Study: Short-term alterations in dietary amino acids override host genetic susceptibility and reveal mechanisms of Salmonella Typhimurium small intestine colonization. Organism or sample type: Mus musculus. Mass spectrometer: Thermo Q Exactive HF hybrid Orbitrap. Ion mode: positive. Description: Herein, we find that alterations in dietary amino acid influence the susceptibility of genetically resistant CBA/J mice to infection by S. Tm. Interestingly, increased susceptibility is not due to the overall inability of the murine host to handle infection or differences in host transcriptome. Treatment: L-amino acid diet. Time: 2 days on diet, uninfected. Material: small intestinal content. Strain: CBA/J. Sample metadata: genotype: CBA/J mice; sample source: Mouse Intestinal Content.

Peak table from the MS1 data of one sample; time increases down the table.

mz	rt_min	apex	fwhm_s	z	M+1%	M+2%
74.0964	1.08	3.6e6	2	-	-	-
102.1279	1.09	6.5e5	3	-	-	-
74.0964	1.13	3.6e6	2	-	-	-
74.0964	1.14	3.3e6	1	-	-	-
74.0964	1.17	3.4e6	1	-	-	-
74.0964	1.17	3.5e6	1	-	-	-
74.0964	1.22	3.6e6	20	-	-	-
480.2803	1.22	7.3e5	8	1	20	-
448.2904	1.23	5.9e5	4	1	22	-
406.2435	1.24	1.4e6	4	1	18	-
390.2484	1.24	6.6e5	7	-	-	-
464.2853	1.24	5.0e5	9	1	26	-
332.1491	1.24	4.7e5	4	-	-	-
403.2326	1.24	1.3e6	4	1	20	-
149.0598	1.24	8.4e5	4	-	-	-
452.2489	1.25	2.9e6	5	1	21	-
529.2082	1.25	1.3e6	4	1	31	-
362.2534	1.26	6.8e5	6	-	-	-
548.3065	1.26	4.8e5	7	-	-	-
269.0808	1.26	6.9e5	4	-	-	-
550.3221	1.26	6.0e5	7	1	29	-
271.0600	1.27	2.2e6	4	1	16	-
248.1493	1.27	8.7e5	4	-	-	-
288.1805	1.27	8.5e5	6	-	-	-
295.2268	1.27	1.3e6	6	1	23	-
420.2227	1.27	6.5e5	7	-	-	-
554.1759	1.27	6.1e5	4	-	-	-
302.1961	1.27	5.8e5	7	-	-	-
316.1754	1.27	5.5e5	7	-	-	-
436.2540	1.28	2.4e6	6	1	21	-
364.1964	1.28	1.5e6	5	1	18	-
492.2802	1.28	1.2e6	6	1	24	-
418.2434	1.28	1.0e6	7	1	19	-
346.2223	1.28	1.0e6	6	1	20	-
330.2638	1.28	9.1e5	4	-	-	-
564.3014	1.28	5.0e5	7	-	-	-
304.1754	1.28	1.4e6	6	-	-	-
350.2172	1.28	9.4e5	6	-	-	-
404.2278	1.28	7.9e5	7	-	-	-
476.2853	1.28	7.3e5	7	-	-	-
478.2646	1.28	7.2e5	7	-	-	-
566.3171	1.28	6.7e5	6	-	-	-
450.2332	1.28	6.6e5	6	-	-	-
277.2162	1.28	5.8e5	7	-	-	-
490.2646	1.28	5.4e5	6	-	-	-
404.2642	1.28	5.4e5	8	-	-	-
367.2842	1.28	5.3e5	4	-	-	-
506.2597	1.28	4.6e5	7	-	-	-
408.2227	1.28	2.5e6	5	-	-	-
434.2384	1.28	1.3e6	6	1	20	-
394.3526	1.28	9.5e5	4	-	-	-
464.2490	1.28	8.9e5	6	1	24	-
494.2958	1.28	8.9e5	7	1	24	-
374.2172	1.28	7.5e5	6	-	-	-
510.2910	1.28	7.4e5	6	1	28	-
432.2591	1.28	7.3e5	7	1	22	-
631.2397	1.28	5.3e5	4	1	38	-
520.2753	1.28	4.8e5	7	-	-	-
438.2332	1.28	4.5e5	6	-	-	-
562.3221	1.28	4.5e5	5	-	-	-
620.3639	1.28	4.4e5	4	-	-	-
420.2590	1.29	1.5e6	7	-	-	-
396.2227	1.29	1.2e6	5	1	18	-
508.2753	1.29	9.8e5	6	1	26	-
195.1381	1.29	6.3e5	11	-	-	-
337.2347	1.29	2.2e6	4	1	22	-
333.2997	1.29	1.6e6	4	1	22	-
271.1539	1.29	6.5e5	8	-	-	-
318.1911	1.30	3.7e6	5	1	19	-
111.0804	1.30	1.8e6	6	-	-	-
99.0442	1.30	1.6e6	7	-	-	-
113.0596	1.30	1.5e6	6	-	-	-
359.2902	1.30	1.5e6	4	1	23	-
137.0962	1.30	1.2e6	9	-	-	-
155.1067	1.30	8.4e5	11	-	-	-
123.1167	1.30	7.6e5	6	-	-	-
92.0372	1.30	7.5e5	30	-	-	-
360.2015	1.30	7.4e5	7	-	-	-
290.2769	1.30	7.4e5	4	-	-	-
209.1537	1.30	6.8e5	5	-	-	-
311.1852	1.30	5.7e5	7	-	-	-
295.1904	1.30	5.6e5	6	-	-	-
313.2371	1.30	5.2e5	6	-	-	-
91.0546	1.30	5.1e5	9	-	-	-
394.2071	1.30	4.8e5	8	-	-	-
360.2379	1.30	4.6e5	8	-	-	-
93.0702	1.30	4.6e5	8	-	-	-
380.2277	1.30	3.2e6	5	1	16	-
404.2067	1.30	3.2e6	4	1	25	17
123.0804	1.30	2.9e6	4	-	-	-
97.0650	1.30	2.9e6	10	-	-	-
392.2276	1.30	2.8e6	6	1	22	-
332.2793	1.30	2.2e6	4	1	20	-
360.3106	1.30	2.2e6	5	1	22	-
387.1800	1.30	2.1e6	4	1	25	-
306.1910	1.30	2.0e6	4	-	-	-
95.0858	1.30	1.7e6	7	-	-	-
448.2539	1.30	1.4e6	6	1	27	-
348.2015	1.30	1.4e6	6	1	18	-
364.2327	1.30	1.4e6	10	-	-	-
261.2213	1.30	1.3e6	4	1	21	-
109.1011	1.30	1.2e6	6	-	-	-
376.1964	1.30	1.1e6	6	1	22	-
454.2645	1.30	1.1e6	6	1	22	-
679.2607	1.30	9.4e5	4	1	37	-
255.1590	1.30	8.4e5	6	-	-	-
153.0911	1.30	8.4e5	8	-	-	-
506.2960	1.30	8.1e5	6	1	22	-
422.2382	1.30	8.1e5	8	-	-	-
522.2909	1.30	6.8e5	6	1	25	-
171.1016	1.30	6.5e5	7	-	-	-
179.1067	1.30	6.3e5	11	-	-	-
157.0860	1.30	6.3e5	7	-	-	-
293.2110	1.30	6.2e5	7	-	-	-
354.3364	1.30	5.9e5	4	-	-	-
135.1168	1.30	5.3e5	5	-	-	-
118.0650	1.30	5.2e5	6	-	-	-
158.1540	1.30	5.1e5	4	-	-	-
339.2529	1.30	4.8e5	5	-	-	-
329.1957	1.30	4.6e5	7	-	-	-
81.0704	1.30	4.4e5	6	-	-	-
198.1853	1.31	8.9e5	4	-	-	-
647.2346	1.31	8.7e5	4	1	37	-
432.2380	1.31	8.4e5	5	1	37	-
466.2646	1.31	7.7e5	8	-	-	-
101.0598	1.31	7.7e5	12	-	-	-
121.1011	1.31	7.6e5	12	-	-	-
356.2794	1.31	7.2e5	4	-	-	-
462.2695	1.31	6.6e5	8	-	-	-
410.2382	1.31	5.3e5	12	-	-	-
332.1702	1.31	4.7e5	6	-	-	-
478.3009	1.31	4.6e5	8	-	-	-
302.1597	1.31	4.5e5	6	-	-	-
376.2328	1.31	1.4e6	6	-	-	-
390.2120	1.31	9.7e5	7	-	-	-
489.2789	1.31	5.3e5	5	-	-	-
109.0647	1.31	5.3e5	12	-	-	-
141.0910	1.31	7.2e5	12	-	-	-
323.0583	1.31	5.3e5	4	-	-	-
273.1695	1.31	5.3e5	4	-	-	-
211.1693	1.31	4.8e5	6	-	-	-
341.1958	1.31	4.8e5	10	-	-	-
244.1544	1.32	4.9e5	5	-	-	-
340.0848	1.32	4.8e5	4	-	-	-
239.1641	1.32	4.6e5	9	-	-	-
488.2755	1.32	1.9e6	4	-	-	-
438.2696	1.32	6.5e5	8	-	-	-
434.2747	1.32	6.0e5	6	-	-	-
293.1957	1.32	6.0e5	4	-	-	-
599.2863	1.32	5.5e5	4	-	-	-
408.2590	1.32	5.4e5	8	-	-	-
127.0753	1.32	5.3e5	7	-	-	-
125.0961	1.32	5.1e5	7	-	-	-
410.2206	1.32	5.0e5	4	-	-	-
394.2434	1.32	4.7e5	12	-	-	-
193.1588	1.32	4.6e5	6	-	-	-
450.2695	1.33	1.2e6	8	1	25	-
211.1329	1.33	9.9e5	6	-	-	-
167.1067	1.33	5.2e5	8	-	-	-
272.1491	1.33	5.1e5	5	-	-	-
311.2215	1.33	4.6e5	7	-	-	-
123.0803	1.33	2.9e6	1	-	-	-
274.1648	1.33	1.3e6	5	1	16	-
320.2066	1.33	1.0e6	7	1	16	-
214.1802	1.33	1.0e6	5	-	-	-
352.1964	1.33	6.2e5	8	-	-	-
320.1703	1.33	6.1e5	8	-	-	-
332.2066	1.33	5.9e5	9	-	-	-
346.1859	1.33	5.3e5	8	-	-	-
165.0911	1.33	5.2e5	11	-	-	-
229.1435	1.33	4.8e5	8	-	-	-
310.2222	1.33	4.6e5	4	-	-	-
139.0754	1.34	6.1e5	11	-	-	-
213.1122	1.34	5.4e5	8	-	-	-
193.1224	1.34	4.9e5	8	-	-	-
609.3649	1.34	4.5e5	4	-	-	-
351.0167	1.34	3.5e6	5	1	14	5
647.2708	1.34	5.0e5	4	-	-	-
535.2703	1.34	4.9e5	5	-	-	-
270.0793	1.35	8.1e5	4	-	-	-
246.1700	1.35	5.6e5	6	-	-	-
350.1808	1.35	5.4e5	7	-	-	-
349.2735	1.35	4.8e5	4	-	-	-
271.2266	1.36	5.1e5	4	-	-	-
260.1492	1.36	1.0e6	5	1	16	-
253.2162	1.36	5.8e5	5	1	21	-
200.1646	1.37	8.5e5	6	-	-	-
326.3780	1.37	2.4e6	4	1	24	-
255.1229	1.37	6.1e5	4	-	-	-
197.1173	1.37	4.5e5	10	-	-	-
294.1911	1.37	4.4e5	4	-	-	-
584.2629	1.38	1.1e6	7	-	-	-
215.1279	1.38	9.5e5	5	1	13	-
204.1232	1.38	6.3e5	4	-	-	-
181.1223	1.38	6.8e5	11	-	-	-
585.2706	1.38	1.5e6	6	1	36	-
115.0753	1.38	1.2e6	10	-	-	-
563.2652	1.38	1.1e6	6	1	37	-
391.2840	1.38	5.2e5	6	-	-	-
595.3490	1.39	3.6e6	4	1	35	-
278.1598	1.39	3.0e6	4	1	12	-
593.3333	1.39	1.7e6	4	1	38	-
340.3573	1.39	7.7e5	4	1	24	-
292.1753	1.39	6.4e5	7	-	-	-
289.2484	1.39	5.2e5	4	-	-	-
249.1696	1.39	5.0e5	4	-	-	-
133.0859	1.39	5.0e5	4	-	-	-
384.2954	1.39	4.6e5	3	-	-	-
123.0804	1.39	3.8e6	6	1	8	-
332.3310	1.39	1.4e6	4	1	23	-
151.0966	1.39	1.4e6	4	-	-	-
324.2016	1.39	9.3e5	6	-	-	-
138.0550	1.39	8.6e5	3	-	-	-
266.1726	1.39	5.3e5	4	-	-	-
285.1696	1.39	4.7e5	10	-	-	-
290.1597	1.40	3.8e6	4	1	14	-
336.2015	1.40	2.9e6	5	1	17	-
352.2328	1.40	6.4e5	6	-	-	-
267.1591	1.40	5.2e5	11	1	17	-
169.0860	1.40	2.5e6	7	1	10	-
252.2169	1.40	7.7e5	4	-	-	-
216.1959	1.40	4.9e5	4	-	-	-
355.2452	1.40	4.8e5	3	-	-	-
304.2998	1.41	1.7e6	4	1	24	-
245.1384	1.41	7.2e5	4	1	15	-
333.2634	1.42	3.0e6	4	1	19	-
326.2536	1.42	9.8e5	4	1	18	-
212.1645	1.42	8.1e5	4	1	15	-
230.1751	1.42	6.6e5	4	-	-	-
172.1332	1.42	6.3e5	5	-	-	-
331.2477	1.42	6.1e5	4	-	-	-
309.2270	1.42	2.4e6	4	1	16	-
262.1649	1.42	1.5e6	4	1	13	-
227.1278	1.42	1.4e6	4	1	15	-
338.3415	1.42	1.2e6	5	1	20	-
348.2743	1.42	6.8e5	4	1	14	-
290.1961	1.42	6.1e5	4	-	-	-
183.1017	1.42	1.3e6	5	1	10	-
342.3729	1.45	8.8e5	4	-	-	-
390.3364	1.45	5.7e5	4	1	29	-
273.1669	1.45	4.9e5	4	-	-	-
411.1914	1.45	1.5e6	4	-	-	-
361.3138	1.45	9.2e5	3	1	26	-
198.1490	1.45	8.2e5	4	-	-	-
216.1595	1.45	6.1e5	4	1	14	-
655.2760	1.45	6.8e5	5	1	41	-
318.2791	1.47	1.8e6	4	1	21	-
301.2122	1.47	1.8e6	5	1	15	-
295.2115	1.47	6.7e5	3	1	15	-
348.3260	1.47	6.6e5	4	1	28	-
362.3052	1.48	1.4e6	6	1	24	-
280.0486	1.49	1.8e6	4	1	11	5
394.2258	1.49	9.4e5	5	1	21	-
214.2530	1.49	8.9e5	3	1	16	-
333.1444	1.50	6.8e5	5	-	-	-
695.3073	1.50	4.9e5	4	1	43	-
181.0261	1.51	5.6e5	2	-	-	-
237.1697	1.51	1.8e6	3	1	13	-
320.2947	1.51	1.7e6	3	1	22	-
137.0710	1.51	5.9e5	3	-	-	-
527.1001	1.52	7.0e5	3	1	19	-
269.0090	1.52	5.8e5	3	-	-	-
807.1725	1.52	5.4e5	2	1	33	-
193.1436	1.52	4.9e5	3	-	-	-
370.3315	1.52	3.4e6	4	1	24	-
281.0802	1.52	1.2e6	3	-	-	-
242.1387	1.52	6.2e5	7	-	-	-
334.2740	1.53	1.8e6	4	1	25	-
346.1683	1.53	1.7e6	3	-	-	-
309.2058	1.53	8.5e5	5	-	-	-
289.1182	1.53	7.1e5	4	1	26	-
532.3303	1.53	5.0e5	5	-	-	-
626.4263	1.53	7.6e5	4	-	-	-
640.4417	1.53	6.0e5	3	1	35	-
429.3725	1.53	5.6e5	3	-	-	-
285.2060	1.53	5.4e5	4	-	-	-
591.3893	1.53	5.0e5	4	-	-	-
579.3909	1.54	8.5e5	4	1	54	-
287.1965	1.54	5.4e5	4	1	30	-
426.3212	1.54	3.7e6	4	1	30	7
523.3591	1.54	1.4e6	4	1	12	-
640.4053	1.54	1.2e6	4	1	55	-
484.3633	1.54	8.4e5	4	1	35	-
165.0911	1.54	7.6e5	4	-	-	-
272.2583	1.54	7.1e5	3	-	-	-
478.2624	1.54	7.1e5	7	-	-	-
306.2427	1.54	6.2e5	3	-	-	-
545.3433	1.54	5.7e5	5	-	-	-
557.3618	1.54	5.2e5	3	-	-	-
378.3002	1.54	5.1e5	4	-	-	-
344.2799	1.54	4.6e5	3	-	-	-
372.3472	1.55	3.0e6	3	1	22	-
548.3253	1.55	2.9e6	4	1	33	10
86.8232	1.55	2.9e6	4	-	-	-
480.2778	1.55	2.4e6	5	1	31	-
598.4326	1.55	2.3e6	4	1	41	12
534.3460	1.55	2.3e6	3	1	32	-
524.3713	1.55	1.9e6	4	1	29	-
111.0916	1.55	1.7e6	3	-	-	-
562.3407	1.55	1.6e6	4	1	28	-
498.3788	1.55	1.3e6	4	1	33	-
642.4215	1.55	1.3e6	4	1	30	-
518.3243	1.55	1.1e6	3	-	-	-
436.3784	1.55	1.1e6	4	1	33	-
144.9822	1.55	9.9e5	3	-	-	-
459.1286	1.55	8.8e5	4	1	18	-
362.2534	1.55	7.7e5	4	-	-	-
385.3464	1.55	7.6e5	4	-	-	-
530.3146	1.55	7.1e5	3	-	-	-
538.3199	1.55	7.1e5	3	-	-	-
318.1372	1.55	6.8e5	3	-	-	-
348.9432	1.55	6.8e5	4	-	-	-
383.3306	1.55	6.8e5	3	-	-	-
428.2103	1.55	6.1e5	4	-	-	-
454.2926	1.55	5.8e5	4	-	-	-
575.3358	1.55	5.8e5	3	-	-	-
87.0740	1.55	5.4e5	4	-	-	-
293.2111	1.55	5.3e5	4	-	-	-
415.3570	1.55	5.1e5	3	-	-	-
599.2863	1.55	4.8e5	6	1	56	-
315.1337	1.55	4.7e5	7	-	-	-
379.2955	1.55	4.5e5	5	-	-	-
562.3044	1.55	4.4e5	2	-	-	-
151.0754	1.55	4.4e5	5	-	-	-
348.2967	1.55	2.2e6	4	-	-	-
86.8241	1.55	1.3e6	4	-	-	-
568.3398	1.55	1.1e6	4	1	39	-
229.1548	1.55	1.0e6	4	-	-	-
346.2923	1.55	1.0e6	3	-	-	-
529.2940	1.55	9.5e5	5	-	-	-
430.3163	1.55	8.7e5	3	1	35	-
517.3211	1.55	8.6e5	2	-	-	-
456.3320	1.55	8.3e5	4	1	39	-
401.3414	1.55	7.8e5	3	-	-	-
345.6649	1.55	6.9e5	4	-	-	-
468.3684	1.55	6.4e5	4	1	29	-
482.3474	1.55	6.2e5	5	1	39	-
482.3237	1.55	6.2e5	4	-	-	-
146.9804	1.55	5.2e5	3	-	-	-
561.3787	1.55	5.1e5	3	-	-	-
209.1385	1.55	4.9e5	3	-	-	-
542.3242	1.55	4.8e5	5	-	-	-
282.0101	1.55	4.7e5	4	-	-	-
480.3320	1.55	4.5e5	5	1	38	-
489.1393	1.55	4.4e5	4	-	-	-
612.4106	1.56	1.2e6	4	1	36	-
170.1176	1.56	7.8e5	4	-	-	-
494.3239	1.56	7.2e5	5	1	33	-
375.3293	1.56	6.6e5	3	-	-	-
342.3001	1.56	6.5e5	3	-	-	-
260.1857	1.56	5.7e5	3	-	-	-
454.3527	1.56	5.4e5	4	-	-	-
478.2927	1.56	1.4e6	4	-	-	-
591.3178	1.56	8.3e5	3	1	25	-
546.3095	1.56	8.2e5	6	1	40	-
111.0552	1.56	7.9e5	4	-	-	-
171.1380	1.56	7.2e5	4	-	-	-
223.1541	1.56	6.8e5	3	-	-	-
350.3061	1.56	6.4e5	4	-	-	-
364.3206	1.56	5.6e5	4	-	-	-
585.2708	1.56	5.5e5	5	-	-	-
114.0913	1.56	5.5e5	4	-	-	-
96.0446	1.56	4.5e5	3	-	-	-
189.1486	1.56	4.4e5	4	-	-	-
544.3399	1.56	1.7e6	5	-	-	-
88.0761	1.56	7.1e5	4	-	-	-
91.0545	1.56	6.0e5	6	-	-	-
116.0706	1.56	5.7e5	6	-	-	-
564.3204	1.57	9.2e5	4	-	-	-
628.4058	1.57	4.9e5	4	-	-	-
513.2993	1.57	2.5e6	5	1	33	-
534.3095	1.57	2.2e6	4	1	32	12
516.3001	1.57	1.6e6	4	1	24	-
593.3337	1.57	6.0e5	6	-	-	-
418.3315	1.57	4.7e5	4	1	28	-
344.1529	1.58	6.3e5	5	-	-	-
155.1543	1.58	4.6e5	3	-	-	-
444.2227	1.58	4.5e5	4	-	-	-
536.3251	1.58	1.1e6	4	-	-	-
556.3300	1.59	7.5e5	6	-	-	-
494.2569	1.59	5.3e5	4	1	39	-
997.5849	1.59	8.5e5	4	1	52	-
573.3568	1.60	7.5e5	6	-	-	-
484.2893	1.60	4.4e5	6	-	-	-
999.6004	1.60	2.2e6	4	1	54	20
580.3513	1.61	1.8e6	6	1	33	-
483.2968	1.62	2.7e6	6	1	17	-
497.2761	1.62	1.1e6	6	-	-	-
466.2893	1.62	4.7e5	7	-	-	-
515.2868	1.63	7.4e5	6	1	13	-
533.3159	1.63	5.7e5	7	-	-	-
514.2834	1.64	2.6e6	6	-	-	-
245.1496	1.65	2.1e6	6	1	13	-
522.2860	1.65	6.9e5	8	1	32	-
126.1277	1.66	7.4e5	3	-	-	-
74.0964	1.66	2.7e6	3	-	-	-
247.1080	1.66	2.1e6	3	-	-	-
272.1604	1.66	1.6e6	5	1	14	5
273.1808	1.67	3.7e6	5	1	13	-
250.1049	1.67	7.4e5	4	1	15	-
